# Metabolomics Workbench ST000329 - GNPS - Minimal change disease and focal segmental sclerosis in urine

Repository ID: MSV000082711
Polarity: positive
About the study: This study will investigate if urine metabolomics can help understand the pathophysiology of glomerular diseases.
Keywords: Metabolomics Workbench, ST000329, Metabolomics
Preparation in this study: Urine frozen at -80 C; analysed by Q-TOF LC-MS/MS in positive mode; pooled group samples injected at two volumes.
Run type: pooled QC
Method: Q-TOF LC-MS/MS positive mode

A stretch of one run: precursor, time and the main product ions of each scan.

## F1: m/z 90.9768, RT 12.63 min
strong (>30%): 59.1846 54.9036 73.4448 45.6271 51.5383

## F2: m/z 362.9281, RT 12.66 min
strong (>30%): 90.9789
medium (5-30%): 91.0090 158.9552 268.0210 223.8557 355.1818 280.1420 338.7501 103.8634 183.8760 352.7070 223.1540 251.9896 217.9785 303.7355 330.3330

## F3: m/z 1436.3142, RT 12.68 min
strong (>30%): 729.6500
medium (5-30%): 557.0689 505.4847 666.0553 1032.5023 986.6395 205.8479 481.0279 512.3892 377.1740 1038.1071 137.8817 343.8429 883.6960 361.2923 832.8738 531.7872
weak (<5%): 445.0540 614.2532 669.1969 1196.0437 1048.3107 532.1714 1005.4935 754.1613 675.9754 424.2643 933.6395

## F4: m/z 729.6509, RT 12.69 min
strong (>30%): 437.8114 712.3856 586.6503 586.7305 171.2179 382.0593 185.1008 233.8714 72.0733 436.0946 130.8442 361.3372 662.8525 206.7951 474.8135 550.5190 182.9427

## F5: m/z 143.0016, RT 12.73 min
strong (>30%): 84.9602 84.9831
medium (5-30%): 92.9687 83.1171

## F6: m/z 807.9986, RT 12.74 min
strong (>30%): 807.9908
medium (5-30%): 528.4426 144.0807 480.9019 597.5797 252.0162 665.6065 316.6638 56.9128 94.1048 181.7861 502.7592 300.3636 436.5368 329.9874 511.7392 395.4743 426.3491 583.3288 400.8385 502.1171 701.0098
weak (<5%): 327.7714 596.0540 417.9897 414.6749 661.0500

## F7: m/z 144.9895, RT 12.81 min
strong (>30%): 62.9300
medium (5-30%): 111.0917 62.9683 73.1056

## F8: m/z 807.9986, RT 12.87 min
strong (>30%): 336.2559 687.9726 625.1309 462.4761 354.4010 688.0175 391.8726 337.0579 428.2369 280.8118 320.9235 261.2274 410.2893 490.9745
medium (5-30%): 249.2885 766.1019 147.1935 641.6399 308.0952 800.6011 172.8453 87.0217 105.1317 455.0817 744.0519 250.7423 75.8971 484.5742

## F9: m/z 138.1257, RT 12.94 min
strong (>30%): 94.0615 81.0511 53.0410 82.0748
medium (5-30%): 52.9444

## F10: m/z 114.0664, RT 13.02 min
strong (>30%): 44.0492
medium (5-30%): 87.5422 47.8022 52.7373 68.5617 55.7406 58.5759

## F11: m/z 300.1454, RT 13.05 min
strong (>30%): 106.0643
medium (5-30%): 149.0429 300.1494 175.1861 174.1704 125.0888 282.1372 149.0738 162.1334 78.9411 106.1055 176.0389 263.8517 106.1291 159.0110 88.8652 142.8910 149.1656

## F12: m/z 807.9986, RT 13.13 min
strong (>30%): 807.9951
medium (5-30%): 314.7267 453.8237 341.7247 195.9553 79.0930 756.3231 427.4763 480.1585 384.4703 624.9008 761.2281 524.2350 367.9822 664.6425 302.2851 300.1710 655.9953
weak (<5%): 296.2958 451.7705 231.2607 334.1430 275.8065 238.9674 549.4156 591.2767 657.5090 277.7396

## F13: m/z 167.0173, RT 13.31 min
strong (>30%): 84.9601 40.9693
medium (5-30%): 110.0795 85.0500
weak (<5%): 56.9653 159.8119

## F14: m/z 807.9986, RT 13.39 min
strong (>30%): 807.9941
medium (5-30%): 187.8546 629.8951 278.2151 380.6854 589.7845 234.1174 604.2830 596.0226 199.2246 427.1803 536.5939 736.8712 102.0209 86.1139 141.8420 202.0562 627.5042 92.0986 187.8226 449.5118 642.2379 737.2455 799.6071 571.2905 286.1079 635.4996 50.0522

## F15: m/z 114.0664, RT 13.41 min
strong (>30%): 44.0507 77.0360
medium (5-30%): 77.0803 43.0270 111.0734 65.0267 55.8947
weak (<5%): 105.0431

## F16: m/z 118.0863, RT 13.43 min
strong (>30%): 58.0664 59.0748
medium (5-30%): 118.0878

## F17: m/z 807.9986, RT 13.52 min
strong (>30%): 808.0038
medium (5-30%): 214.2136 603.5340 367.1772 163.9890 806.3168 119.1541 48.9848 453.9428 433.0767 431.4160 186.1021
weak (<5%): 298.1048 603.5904 87.9942 229.9519 764.1784 443.1750 620.0430 178.1258 361.1820 622.1762 238.8694 373.9121 631.1779 459.4054 633.3734 738.5942

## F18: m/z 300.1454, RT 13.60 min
strong (>30%): 93.0612 89.0623 106.0681
medium (5-30%): 137.1079 149.0246 104.1253 45.0354 282.7034 229.8475 65.0639 91.9844 93.1100 217.8932 175.1635

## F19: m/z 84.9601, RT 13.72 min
strong (>30%): 40.9830 71.7077 69.3632 40.9684 80.4660 52.3136 51.0569

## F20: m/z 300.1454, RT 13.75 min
strong (>30%): 106.0612 300.1479
medium (5-30%): 159.0437 106.0327 295.7759 262.1735 106.0895 90.9608 113.9247 120.0817 112.1232 144.9646 106.1231 264.1318 282.1288

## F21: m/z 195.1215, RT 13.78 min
strong (>30%): 45.0365
medium (5-30%): 45.0580 43.0568 133.9900 86.0808 45.9769

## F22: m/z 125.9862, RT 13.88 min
strong (>30%): 84.9567 40.9716
medium (5-30%): 108.1206 94.9143 92.0927

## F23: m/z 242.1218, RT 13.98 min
strong (>30%): 106.0641
medium (5-30%): 242.1181 93.0599 150.0372 140.0259 138.8336 65.0588 214.1485 165.0208 92.0889 230.9191 102.9457 236.0273 149.9164

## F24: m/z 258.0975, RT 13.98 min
strong (>30%): 106.0639
medium (5-30%): 185.1228 222.0675 107.0719 214.0653 135.0251 242.7829 106.1172 118.0839
weak (<5%): 241.2276 47.9207 50.9868
